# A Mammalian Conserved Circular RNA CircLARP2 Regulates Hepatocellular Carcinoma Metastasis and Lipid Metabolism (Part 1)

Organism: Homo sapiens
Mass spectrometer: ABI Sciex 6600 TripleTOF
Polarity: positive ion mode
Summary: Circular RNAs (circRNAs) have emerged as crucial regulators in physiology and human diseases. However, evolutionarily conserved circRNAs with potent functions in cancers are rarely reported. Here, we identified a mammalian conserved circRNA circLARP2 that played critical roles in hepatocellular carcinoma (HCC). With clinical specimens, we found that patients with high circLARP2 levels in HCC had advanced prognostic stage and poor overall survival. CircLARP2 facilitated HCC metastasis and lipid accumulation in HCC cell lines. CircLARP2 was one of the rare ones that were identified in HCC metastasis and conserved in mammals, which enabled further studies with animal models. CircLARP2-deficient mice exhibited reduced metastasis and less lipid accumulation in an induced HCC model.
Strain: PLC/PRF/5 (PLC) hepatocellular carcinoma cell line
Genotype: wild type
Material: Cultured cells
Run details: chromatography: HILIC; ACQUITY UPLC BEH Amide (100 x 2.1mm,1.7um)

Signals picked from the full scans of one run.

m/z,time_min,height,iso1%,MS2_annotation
792.5880,10.03,7.9e8,51,
810.5986,10.04,3.1e8,51,C46H84NO8P [M+H]+
796.5812,10.04,4.4e7,47,C45H83NO8P+
772.5828,10.06,1.9e9,47,C43H82NO8P [M+H]+
774.5410,10.06,4.3e8,52,C45H77NO7P+
601.5177,10.06,5.5e7,39,C39H70O5 [M+H-H2O]+
633.5225,10.06,3.1e7,49,
742.5358,10.08,1.4e8,42,C41H77NO8P+
822.5980,10.08,3.9e7,44,C47H85NO8P+
1490.1522,10.10,3.7e7,71,
1436.1377,10.12,2.9e7,82,C80H161N2O14P2+
718.5723,10.13,2.3e9,45,C40H80NO7P [M+H]+
768.5878,10.15,1.0e9,51,C44H83NO7P+
742.5720,10.17,6.2e8,48,
766.5356,10.18,1.1e8,51,C43H77NO8P+
625.5174,10.18,2.9e7,39,C41H70O5 [M+H-H2O]+
794.6033,10.19,9.0e8,52,C46H84NO7P [M+H]+
804.5879,10.19,1.0e8,53,C47H82NO7P [M+H]+
704.5563,10.19,9.8e7,41,
906.6045,10.19,3.6e7,50,PI 38:3; C47H85O13P [M+NH4]+
629.5486,10.20,2.6e8,44,
820.6190,10.24,1.6e8,-,C48H86NO7P [M+H]+
754.5724,10.26,2.8e7,52,
834.5981,10.27,9.5e8,52,C48H84NO8P [M+H]+
798.5985,10.27,1.3e8,55,C45H85NO8P+
821.6227,10.27,9.1e7,-,
617.5486,10.27,3.2e7,48,
784.5828,10.31,6.5e8,49,
860.6140,10.31,2.2e8,53,
704.5206,10.31,7.0e7,42,C38H75NO8P+
1448.0445,10.32,4.5e7,101,
563.5021,10.32,3.2e7,41,C36H67O4+
731.5752,10.32,3.0e7,21,
724.5253,10.33,1.0e9,46,C41H75NO7P+
744.5877,10.33,7.8e8,48,
674.5101,10.33,1.6e8,45,
818.6036,10.33,1.3e8,53,
583.5071,10.33,7.9e7,45,C39H67O3+
780.5880,10.33,7.8e7,52,C45H82NO7P [M+H]+
364.2601,10.33,4.0e7,22,
361.2727,10.33,3.0e7,24,C23H37O3+
706.5715,10.34,9.3e7,51,
836.6114,10.37,3.2e8,53,
704.5565,10.37,2.6e8,41,C39H79NO7P+
792.5879,10.37,1.9e8,55,
806.6036,10.37,7.3e7,49,C47H85NO7P+
762.5416,10.37,5.2e7,50,
609.5225,10.37,4.4e7,40,C41H69O3+
754.5356,10.37,2.8e7,55,C42H77NO8P+
750.5409,10.38,5.4e8,46,
770.6029,10.38,1.7e8,43,
700.5258,10.38,5.1e7,52,
844.6193,10.38,2.8e7,60,C50H86NO7P [M+H]+
734.5671,10.42,2.9e9,47,
731.6044,10.42,5.1e8,47,SM 36:1;O2; C41H83N2O6P [M+H]+
1468.1278,10.42,6.5e7,94,
730.5360,10.42,5.8e7,47,C40H77NO8P+
605.5487,10.42,5.6e7,43,C39H73O4+
776.5567,10.43,3.7e7,68,
1494.1440,10.45,1.6e8,96,
862.6299,10.46,5.9e7,64,C50H88NO8P [M+H]+
782.5648,10.46,2.8e7,49,C42H82NNaO8P+
730.5725,10.48,9.1e7,30,
760.5824,10.54,1.3e10,46,C42H82NO8P [M+H]+
1520.1597,10.54,8.9e8,96,
1546.1757,10.60,3.4e8,94,
794.5585,10.63,4.9e7,-,
810.5987,10.63,1.5e8,54,C46H84NO8P [M+H]+
651.5331,10.65,7.6e7,43,C43H72O5 [M+H-H2O]+
1575.2018,10.65,5.3e7,24,
605.5488,10.66,6.6e7,-,C39H73O4+
1578.1457,10.66,3.6e7,106,
786.5982,10.66,8.1e9,49,C44H85NO8P+
792.5517,10.66,3.4e8,51,
1572.1915,10.67,2.6e8,99,
836.6143,10.67,1.3e8,52,
790.5574,10.67,7.3e7,49,
771.6073,10.67,4.1e7,-,
606.5524,10.68,2.8e7,23,
520.5077,10.71,2.7e8,40,Cer 34:1;O2; C34H67NO3 [M+H-H2O]+
264.2679,10.71,6.5e7,18,
732.5879,10.72,2.2e8,43,C41H82NO7P [M+H]+
538.5182,10.72,6.4e7,41,Cer 34:1;O2; C34H67NO3 [M+H]+
738.5412,10.72,2.9e7,43,
776.5572,10.75,4.5e7,52,C45H79NO7P+
768.5514,10.75,3.8e7,51,
808.5805,10.75,3.8e7,-,
756.5879,10.76,3.2e7,52,C43H83NO7P+
818.6035,10.77,6.2e8,56,
750.5413,10.77,1.1e8,52,C43H77NO7P+
758.6032,10.77,1.1e8,48,
770.6027,10.77,8.3e7,-,
782.6041,10.77,3.0e7,45,
748.5829,10.80,5.2e8,47,C41H82NO8P [M+H]+
812.6141,10.82,5.3e8,54,C46H87NO8P+
768.5881,10.82,2.1e8,51,PC O-36:4; C44H82NO7P [M+H]+
631.5645,10.82,8.6e7,52,C41H75O4+
796.6187,10.84,1.3e8,47,
726.5413,10.84,5.5e7,48,
718.5362,10.89,1.6e9,44,C39H77NO8P+
